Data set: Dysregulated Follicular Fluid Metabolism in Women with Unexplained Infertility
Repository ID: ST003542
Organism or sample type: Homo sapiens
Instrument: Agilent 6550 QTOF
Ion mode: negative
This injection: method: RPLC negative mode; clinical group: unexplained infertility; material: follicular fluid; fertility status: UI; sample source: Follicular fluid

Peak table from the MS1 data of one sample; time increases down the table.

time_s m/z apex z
505 681.0057 1.1e3 -
505 675.0108 1.0e3 -
505 721.0218 9.4e2 -
510 792.4727 2.3e3 1
510 558.9989 1.5e3 -
510 254.9860 1.5e3 -
510 506.9861 1.5e3 -
510 645.0064 1.4e3 -
510 637.0056 1.4e3 -
510 635.0019 1.4e3 -
510 495.2756 1.3e3 -
510 693.0101 1.2e3 -
510 268.9872 1.1e3 -
510 296.9901 1.1e3 -
510 510.2265 1.0e3 -
510 274.9908 8.3e2 -
514 631.0040 1.5e3 -
514 544.9865 1.3e3 -
514 665.0066 1.3e3 -
514 677.0135 1.3e3 -
514 240.9882 1.2e3 -
514 669.0092 1.1e3 -
514 304.2313 1.1e3 -
514 685.0082 1.1e3 -
514 622.2834 1.1e3 -
514 268.9810 7.5e2 -
519 844.5048 2.0e3 1
519 613.3253 1.7e3 -
519 492.2994 1.7e3 -
519 580.9883 1.3e3 -
519 313.2325 1.1e3 -
519 711.0169 9.0e2 -
519 719.0149 8.0e2 -
522 357.2129 2.4e3 -
522 485.2771 1.8e3 -
522 386.2311 1.7e3 -
522 409.2947 1.3e3 -
526 333.2126 1.8e3 -
526 342.2577 1.8e3 -
526 471.2229 1.0e3 -
526 335.2122 1.0e3 -
529 643.2785 2.0e3 -
529 571.2825 1.1e3 -
529 679.0094 1.1e3 -
529 242.0765 7.6e2 -
536 413.2401 2.3e3 -
536 389.2400 1.9e3 -
536 312.2486 1.2e3 -
536 422.2263 9.8e2 -
539 328.1774 1.9e3 -
539 709.0193 8.5e2 -
544 371.2527 2.3e3 -
544 931.6026 1.7e3 1
544 362.2303 1.2e3 -
544 433.2957 1.1e3 -
544 788.5026 1.1e3 -
547 438.2899 2.4e3 -
547 361.2289 1.8e3 -
547 614.3371 1.8e3 -
547 497.2863 1.4e3 -
547 614.9957 1.0e3 -
547 388.9901 9.8e2 -
547 723.0136 7.8e2 -
554 598.2842 2.2e3 -
554 381.2236 2.1e3 -
554 388.2477 1.8e3 -
554 442.9928 1.1e3 -
556 505.3451 2.0e3 -
556 425.2487 1.7e3 -
556 693.0008 1.2e3 -
556 236.9911 1.1e3 -
556 671.0071 1.1e3 -
556 633.0008 9.4e2 -
556 332.9913 8.8e2 -
556 737.0099 8.8e2 -
562 860.5353 2.5e3 -
562 335.2282 2.3e3 -
562 592.3518 2.2e3 -
562 592.2528 2.0e3 -
562 616.3531 1.8e3 -
562 380.9842 1.5e3 -
562 282.9872 1.4e3 -
562 690.9989 1.2e3 -
562 192.9875 1.2e3 -
562 598.9933 1.2e3 -
562 640.1948 1.2e3 -
562 660.9993 1.2e3 -
562 302.9861 1.2e3 -
562 232.9797 1.2e3 -
562 689.0058 1.1e3 -
562 667.0026 1.1e3 -
562 713.0120 1.1e3 -
562 747.0116 9.6e2 -
562 653.0055 9.4e2 -
562 370.9854 8.6e2 -
565 361.2384 1.9e3 -
565 397.1986 1.8e3 -
565 326.2671 1.7e3 -
565 397.1503 1.6e3 -
565 372.9883 1.5e3 -
565 228.9897 1.4e3 -
565 330.9794 1.3e3 -
565 668.9973 1.3e3 -
565 414.9931 1.2e3 -
565 390.9849 1.2e3 -
565 568.9907 1.2e3 -
565 701.0045 1.2e3 -
565 300.9848 1.2e3 -
565 601.0041 1.2e3 -
565 468.9877 1.2e3 -
565 696.9997 1.2e3 -
565 252.9893 1.1e3 -
565 488.9805 1.1e3 -
565 348.9937 1.1e3 -
565 344.9861 1.1e3 -
565 244.9834 1.1e3 -
565 536.9905 1.1e3 3
565 727.0065 1.0e3 -
565 779.0144 9.6e2 -
565 729.0024 9.3e2 -
570 365.2135 2.5e3 -
570 354.2925 2.1e3 -
570 484.3617 1.9e3 -
570 459.2457 1.8e3 -
570 566.9939 1.4e3 -
570 280.9803 1.4e3 -
570 719.0041 1.3e3 -
570 458.9902 1.1e3 -
570 721.0086 1.1e3 -
570 240.9883 1.1e3 -
570 745.0058 1.1e3 -
570 424.9941 1.1e3 -
570 218.9868 1.1e3 -
570 320.9851 1.1e3 -
570 428.9935 1.0e3 -
570 731.0101 8.1e2 -
573 368.3093 1.7e3 -
573 425.3218 1.6e3 -
573 411.2549 1.5e3 -
573 380.3063 1.4e3 -
573 438.9798 1.3e3 -
573 674.2340 1.2e3 -
578 673.0050 1.1e3 -
578 628.3100 1.0e3 -
582 441.2351 1.9e3 -
582 725.0048 1.1e3 -
582 588.9907 9.9e2 -
584 987.6613 2.3e3 -
584 551.3758 1.5e3 -
584 355.2590 1.5e3 -
584 307.2554 1.2e3 -
588 428.3089 2.4e3 -
588 668.2224 2.2e3 -
588 599.3089 1.9e3 -
588 914.5730 1.8e3 -
588 551.3825 1.5e3 -
588 568.9969 1.5e3 -
588 594.3651 1.4e3 -
588 801.0069 1.2e3 -
592 670.2194 2.0e3 -
592 401.2986 1.3e3 -
592 672.9956 1.2e3 -
597 381.2366 2.3e3 -
597 676.2390 2.0e3 -
597 280.9850 1.9e3 -
597 555.4152 1.8e3 -
597 321.2054 1.7e3 -
597 713.0006 1.6e3 -
597 784.9981 1.4e3 -
597 290.9881 1.4e3 -
597 754.9992 1.4e3 -
597 807.0068 1.4e3 -
597 410.9876 1.4e3 -
597 815.0128 1.3e3 -
597 153.8643 1.3e3 -
597 886.9955 1.3e3 -
597 456.9953 1.3e3 -
597 857.0068 1.3e3 -
597 570.9927 1.3e3 -
597 869.0049 1.3e3 -
597 424.9860 1.2e3 -
597 738.9990 1.2e3 -
601 330.9822 2.2e3 -
601 180.9866 2.0e3 -
601 694.9564 2.0e3 -
601 172.8371 1.9e3 -
601 302.9840 1.8e3 -
601 576.9969 1.7e3 -
601 564.3320 1.7e3 -
601 362.9921 1.7e3 -
601 248.9890 1.6e3 -
601 368.9887 1.6e3 -
601 434.9905 1.6e3 -
601 444.9902 1.6e3 -
601 753.0013 1.5e3 -
601 326.9871 1.5e3 -
601 618.9957 1.5e3 -
601 699.0022 1.5e3 -
601 306.9897 1.5e3 -
601 470.9903 1.5e3 -
601 526.9956 1.4e3 -
601 386.9907 1.4e3 -
601 819.0046 1.4e3 -
601 606.9981 1.4e3 -
601 833.0026 1.4e3 -
601 683.0059 1.3e3 -
601 774.9968 1.3e3 -
601 622.9964 1.3e3 -
601 826.9948 1.3e3 -
601 735.0025 1.3e3 -
601 482.9891 1.3e3 -
601 770.9993 1.3e3 -
601 773.0004 1.3e3 -
601 803.0052 1.3e3 -
601 671.0000 1.3e3 -
601 837.0040 1.3e3 -
601 721.0017 1.2e3 -
601 648.9949 1.2e3 -
601 747.0019 1.2e3 -
601 636.9957 1.2e3 -
601 709.0016 1.2e3 -
601 873.0056 1.2e3 -
601 702.9954 1.2e3 -
601 218.9824 1.2e3 -
601 743.0013 1.2e3 -
601 875.0074 1.2e3 -
601 460.9858 1.2e3 -
601 733.0023 1.1e3 -
601 797.0030 1.1e3 -
605 266.9827 2.4e3 -
605 380.9794 2.2e3 -
605 438.9712 1.9e3 -
605 348.9879 1.8e3 -
605 356.9852 1.8e3 -
605 280.9821 1.7e3 -
605 372.9875 1.7e3 -
605 390.9860 1.7e3 -
605 358.9876 1.7e3 -
605 392.9847 1.6e3 -
605 468.9924 1.6e3 -
605 342.9847 1.6e3 -
605 328.9820 1.6e3 -
605 324.9868 1.6e3 -
605 474.9934 1.6e3 -
605 528.9874 1.5e3 -
605 318.9849 1.5e3 -
605 232.9833 1.5e3 -
605 630.9805 1.5e3 -
605 651.0012 1.5e3 -
605 641.0029 1.5e3 -
605 454.9922 1.5e3 -
605 290.9829 1.5e3 -
605 604.9950 1.5e3 -
605 456.9897 1.4e3 -
605 420.9933 1.4e3 -
605 178.9900 1.4e3 -
605 388.9868 1.4e3 -
605 510.9899 1.4e3 -
605 883.0082 1.4e3 -
605 170.9854 1.4e3 -
605 865.0104 1.4e3 -
605 655.0014 1.4e3 -
605 334.9867 1.4e3 -
605 296.9887 1.3e3 -
605 464.9932 1.3e3 -
605 939.0139 1.3e3 -
605 656.9957 1.3e3 -
605 786.9991 1.3e3 -
605 236.9875 1.3e3 -
605 703.0055 1.3e3 -
605 614.9987 1.3e3 -
605 891.0123 1.3e3 -
605 915.0103 1.3e3 -
605 669.0087 1.3e3 -
605 925.0105 1.3e3 -
605 855.0011 1.3e3 -
605 642.9967 1.2e3 -
605 911.0140 1.2e3 -
605 602.2943 1.2e3 -
605 705.0012 1.2e3 -
605 835.0094 1.2e3 -
605 634.9980 1.2e3 -
605 521.0014 1.1e3 -
605 921.0129 1.1e3 -
605 758.9985 1.1e3 -
605 791.0032 1.1e3 -
608 488.9645 2.3e3 -
608 529.3357 2.2e3 -
608 588.2529 2.2e3 -
608 134.8904 2.1e3 -
608 254.9839 2.0e3 -
608 398.9902 1.9e3 -
608 516.9933 1.8e3 -
608 544.8336 1.8e3 -
608 430.9859 1.7e3 -
608 352.9833 1.7e3 -
608 492.9893 1.7e3 -
608 544.9969 1.6e3 -
608 408.9898 1.6e3 -
608 530.9859 1.6e3 -
608 414.9889 1.6e3 -
608 220.9815 1.6e3 -
608 196.8071 1.5e3 -
608 480.9882 1.5e3 -
608 540.9900 1.5e3 -
608 284.9869 1.5e3 -
608 322.9870 1.5e3 -
608 590.9950 1.5e3 -
608 627.0047 1.5e3 -
608 354.9890 1.5e3 -
608 486.9963 1.5e3 -
608 638.9466 1.5e3 -
608 442.9844 1.5e3 -
608 466.9924 1.5e3 -
608 370.9905 1.5e3 -
608 494.9924 1.4e3 -
608 554.9956 1.4e3 -
608 314.9867 1.4e3 -
608 889.0054 1.4e3 -
608 943.0070 1.4e3 -
608 402.9843 1.4e3 -
608 707.0001 1.4e3 -
608 659.0012 1.3e3 -
608 616.9903 1.3e3 -
608 931.0051 1.3e3 -
608 589.0030 1.3e3 -
608 847.0062 1.3e3 -
608 953.0101 1.3e3 -
608 300.9886 1.3e3 -
608 312.9903 1.3e3 -
608 532.9895 1.3e3 -
608 715.0042 1.2e3 -
608 722.9984 1.2e3 -
608 502.9871 1.2e3 -
608 320.9862 1.2e3 -
608 879.0089 1.2e3 -
608 736.9967 1.2e3 -
613 158.8429 2.4e3 -
613 542.8383 2.2e3 -
613 488.9559 2.0e3 -
613 540.8412 1.8e3 -
613 408.9833 1.8e3 -
613 436.9886 1.6e3 -
613 601.3964 1.6e3 -
613 344.9833 1.6e3 -
613 292.9843 1.6e3 -
613 364.9826 1.6e3 -
613 298.9883 1.6e3 -
613 422.9886 1.5e3 -
613 246.9911 1.5e3 -
613 346.9894 1.5e3 -
613 612.9938 1.5e3 -
613 240.9848 1.5e3 -
613 536.9977 1.5e3 -
613 384.9888 1.4e3 -
613 428.9876 1.4e3 -
613 504.9909 1.4e3 -
613 687.0008 1.4e3 -
613 600.9952 1.4e3 -
613 867.0034 1.3e3 -
613 156.8911 1.3e3 -
613 913.0100 1.3e3 -
613 901.0079 1.2e3 -
613 244.9865 1.2e3 -
613 769.0056 1.2e3 -
613 685.0002 1.2e3 -
617 538.9565 1.8e3 -
617 360.9879 1.7e3 -
617 563.0006 1.7e3 -
617 665.0292 1.7e3 -
617 598.9967 1.7e3 -
617 947.0098 1.6e3 -
617 412.9894 1.6e3 -
617 591.0007 1.5e3 -
617 498.9917 1.5e3 -
617 594.9975 1.5e3 -
617 548.9978 1.4e3 -
617 446.9849 1.4e3 -
617 518.9961 1.4e3 -
617 276.9869 1.4e3 -
617 476.9938 1.3e3 -
617 350.9874 1.3e3 -
617 975.0064 1.3e3 -
617 935.0089 1.3e3 -
617 310.9889 1.3e3 -
617 971.0067 1.2e3 -
617 496.9888 1.2e3 -
617 602.9948 1.2e3 -
617 979.0020 1.2e3 -
621 174.8350 1.9e3 -
621 282.9783 1.6e3 -
621 426.9853 1.4e3 -
626 228.9870 1.6e3 -
626 386.9851 1.3e3 -
626 382.9918 1.3e3 -
626 584.9949 1.2e3 -
626 536.9891 1.2e3 -
626 483.2806 1.2e3 -
631 198.8034 2.4e3 -
631 624.4028 1.9e3 -
